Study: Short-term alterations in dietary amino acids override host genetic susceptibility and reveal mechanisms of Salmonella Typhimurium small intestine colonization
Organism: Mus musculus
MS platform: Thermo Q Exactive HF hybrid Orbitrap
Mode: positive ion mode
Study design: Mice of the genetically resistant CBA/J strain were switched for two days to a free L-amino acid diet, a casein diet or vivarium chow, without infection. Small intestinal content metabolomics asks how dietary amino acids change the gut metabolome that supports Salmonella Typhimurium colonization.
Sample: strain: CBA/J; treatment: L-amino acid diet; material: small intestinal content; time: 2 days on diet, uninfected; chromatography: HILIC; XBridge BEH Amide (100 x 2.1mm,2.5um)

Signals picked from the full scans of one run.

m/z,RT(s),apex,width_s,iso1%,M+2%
516.2764,182,3.3e5,6,-,-
119.0855,182,3.1e5,5,-,-
533.3629,182,4.8e5,16,-,-
534.3092,182,4.3e5,2,-,-
533.2807,183,3.8e5,2,-,-
74.0964,183,1.9e6,6,-,-
533.3493,183,1.8e6,9,-,-
92.0372,183,8.5e5,18,-,-
533.3773,183,3.3e5,6,-,-
790.9705,184,4.1e5,14,-,-
783.9599,184,3.9e5,3,-,-
126.0219,184,1.5e6,2,-,-
534.3525,184,5.4e5,5,-,-
159.1168,184,4.8e5,6,-,-
534.3042,185,4.3e5,7,-,-
228.1958,185,4.1e5,54,-,-
114.6202,185,2.9e5,11,-,-
1033.0917,185,6.1e5,2,-,-
791.4722,185,3.4e5,7,-,-
126.0219,186,1.4e6,2,-,-
133.3291,186,2.2e6,19,-,-
463.2705,186,1.4e6,18,-,-
114.6190,186,9.8e5,16,-,-
548.3443,186,6.1e5,25,-,-
536.4584,186,6.0e5,19,-,-
133.5799,186,5.7e5,19,-,-
114.7304,186,5.5e5,16,-,-
519.3084,186,4.5e5,14,-,-
129.0725,186,3.9e5,19,-,-
530.2062,186,3.7e5,18,-,-
309.2171,186,3.6e5,7,-,-
131.0855,186,3.1e5,9,-,-
128.0620,186,3.0e5,17,-,-
133.1011,186,2.9e5,6,-,-
143.0856,186,2.9e5,8,-,-
120.0673,186,2.9e5,21,-,-
536.3343,186,1.9e6,18,-,-
560.3350,186,8.0e5,21,43,15
559.3407,186,8.0e5,15,-,-
158.1539,186,4.4e5,3,-,-
1042.1065,186,3.2e5,5,-,-
439.2419,187,7.3e5,24,24,-
159.1169,187,5.3e5,3,-,-
145.1012,187,2.7e5,14,-,-
1049.6198,187,2.3e6,15,-,-
500.2946,187,1.7e6,18,-,-
1030.5777,187,9.3e5,16,-,-
519.2979,187,8.9e5,17,-,-
1040.6048,188,1.3e6,12,47,-
133.3307,188,1.2e6,17,-,-
563.3363,188,4.4e5,11,35,-
530.2197,188,6.3e5,19,-,-
498.3060,188,4.6e5,16,-,-
1032.0911,188,1.0e6,11,-,-
774.4463,188,7.2e5,7,29,-
133.5815,188,3.3e5,17,-,-
533.3493,189,2.0e6,5,-,-
279.1702,189,1.9e6,8,19,-
1040.1032,189,1.3e6,13,-,-
118.1225,189,5.7e5,2,-,-
91.0545,189,5.2e5,16,-,-
105.0699,189,4.9e5,16,-,-
482.2735,189,2.2e6,20,30,-
1034.5935,189,1.9e6,16,-,-
74.0964,189,1.8e6,3,-,-
773.9441,189,7.5e5,6,48,-
1048.6165,190,3.4e6,15,-,-
518.3053,190,3.0e6,19,-,-
126.0219,190,1.5e6,3,-,-
500.2840,190,1.4e6,18,33,-
1041.1053,190,1.0e6,13,-,-
118.1225,190,7.9e5,1,-,-
158.1540,190,5.9e5,7,-,-
782.4577,190,1.2e6,12,91,-
533.3789,190,5.5e5,2,-,-
480.2978,190,3.3e5,5,-,-
159.1168,190,4.8e5,7,-,-
1049.1181,190,3.9e5,2,-,-
232.1541,190,3.0e5,2,-,-
355.2630,190,3.4e5,10,-,-
1035.5940,191,6.1e5,14,-,-
337.1392,191,1.0e6,10,-,-
126.0219,191,1.5e6,7,-,-
137.0458,191,6.4e5,8,-,-
533.2775,191,4.3e5,4,28,-
533.2653,191,4.0e5,2,-,-
423.1981,191,3.4e5,7,-,-
483.2868,191,3.3e5,17,-,-
438.2386,192,2.8e6,27,-,-
118.1225,192,1.0e6,2,-,-
318.1811,192,2.9e5,10,-,-
533.3487,192,1.8e6,2,-,-
497.3044,192,1.1e6,18,-,-
537.3273,192,6.9e5,14,18,-
534.3050,192,4.6e5,7,-,-
533.2875,192,4.2e5,2,24,-
533.2946,193,8.6e5,15,-,-
337.2524,193,4.8e5,17,-,-
119.0855,193,3.5e5,14,-,-
534.3525,193,5.4e5,4,-,-
480.2980,193,3.3e5,4,-,-
1029.5745,193,1.5e6,16,-,-
515.2867,193,1.3e6,19,-,-
533.3561,193,8.5e5,16,-,-
253.1281,193,3.5e5,6,-,-
270.1546,193,3.2e5,4,-,-
1046.6018,193,2.8e5,16,80,-
394.1608,194,3.8e5,6,-,-
516.2809,194,5.0e5,4,-,-
118.1225,195,1.3e6,6,-,-
232.1543,195,1.0e6,8,16,-
496.2723,195,6.2e5,19,-,-
504.2070,195,3.2e5,8,-,-
92.0372,195,7.9e5,4,-,-
134.1175,196,6.1e5,6,-,-
533.2935,196,5.7e5,2,-,-
345.0868,196,3.4e5,6,38,-
547.3408,197,1.8e6,16,-,-
1027.5588,197,5.4e5,17,65,-
139.0502,197,4.7e5,8,-,-
530.3148,197,5.1e5,15,-,-
760.4773,197,3.3e5,7,41,-
114.0661,197,1.4e6,1,-,-
459.3175,198,6.2e5,10,-,-
73.0760,198,3.3e5,11,-,-
190.1074,199,7.5e5,9,-,-
74.0964,200,3.1e6,2,-,-
209.1020,200,4.7e5,6,-,-
321.1114,200,3.8e5,6,-,-
92.0372,201,8.7e5,22,-,-
244.1180,201,4.9e5,9,-,-
458.2019,201,3.1e6,8,26,4
531.2902,201,4.7e5,14,-,-
74.0964,203,3.4e6,2,-,-
102.1278,203,5.7e5,3,-,-
118.0861,203,4.0e5,15,-,-
74.0964,204,3.4e6,2,-,-
137.0458,204,8.6e5,2,-,-
512.2677,204,2.8e6,15,-,-
494.2572,204,3.8e5,14,-,-
557.2893,204,3.2e5,11,32,-
316.1178,204,4.8e5,11,22,-
137.0458,205,1.8e6,2,-,-
1044.5854,205,3.1e5,17,-,-
513.2710,206,8.1e5,15,-,-
352.1654,206,3.6e5,8,26,-
102.1278,206,6.2e5,2,-,-
531.3003,207,4.2e5,11,-,-
449.2757,207,9.4e5,9,-,-
74.0964,208,3.4e6,3,5,-
137.0458,208,3.2e6,3,6,-
116.0705,208,5.6e5,17,-,-
162.0761,208,3.3e5,17,-,-
302.1960,209,4.1e5,6,23,-
166.0724,209,6.8e5,6,-,-
770.3684,209,3.9e5,10,-,-
450.2793,209,2.9e5,9,20,-
118.0861,209,4.1e5,7,8,-
771.3811,209,9.4e5,10,-,-
340.1753,209,5.7e5,5,21,-
342.2386,209,3.6e5,13,21,-
537.3191,210,3.7e5,7,-,-
772.3841,210,4.3e5,11,38,-
404.2067,210,2.9e5,55,-,-
538.2806,211,1.3e6,80,-,-
769.3650,211,9.4e5,11,-,-
560.3352,211,5.0e5,11,-,-
330.2385,211,4.1e5,6,22,-
576.3893,211,3.5e5,7,-,-
74.0964,212,2.3e6,4,-,-
533.3491,212,1.3e6,3,-,-
530.3552,213,2.9e5,9,-,-
534.3519,213,6.0e5,1,-,-
533.2744,214,5.2e5,6,-,-
533.4182,214,3.5e5,2,-,-
516.3213,215,4.7e5,4,-,-
516.3173,215,3.4e5,6,-,-
533.3699,215,6.2e5,3,-,-
194.1090,216,2.7e5,16,-,-
516.3208,217,4.5e5,1,-,-
534.2974,217,4.3e5,2,-,-
533.2573,218,6.6e5,3,-,-
133.1011,218,4.1e5,3,-,-
534.2740,218,3.1e5,2,-,-
213.1636,219,4.2e5,9,-,-
533.4138,219,4.1e5,16,-,-
533.2310,219,4.0e5,4,-,-
533.3975,219,4.0e5,3,-,-
534.3090,219,1.0e6,7,-,-
533.3895,219,4.9e5,7,-,-
533.2401,219,3.0e5,3,-,-
174.1237,219,5.8e5,6,-,-
209.1325,220,1.7e6,9,-,-
533.3561,220,1.7e6,20,-,-
133.5815,220,6.7e5,19,-,-
534.2855,221,2.7e5,3,-,-
534.2969,221,5.5e5,4,-,-
533.3763,222,9.9e5,4,29,-
119.0854,222,5.6e5,9,-,-
225.1637,222,3.5e5,7,-,-
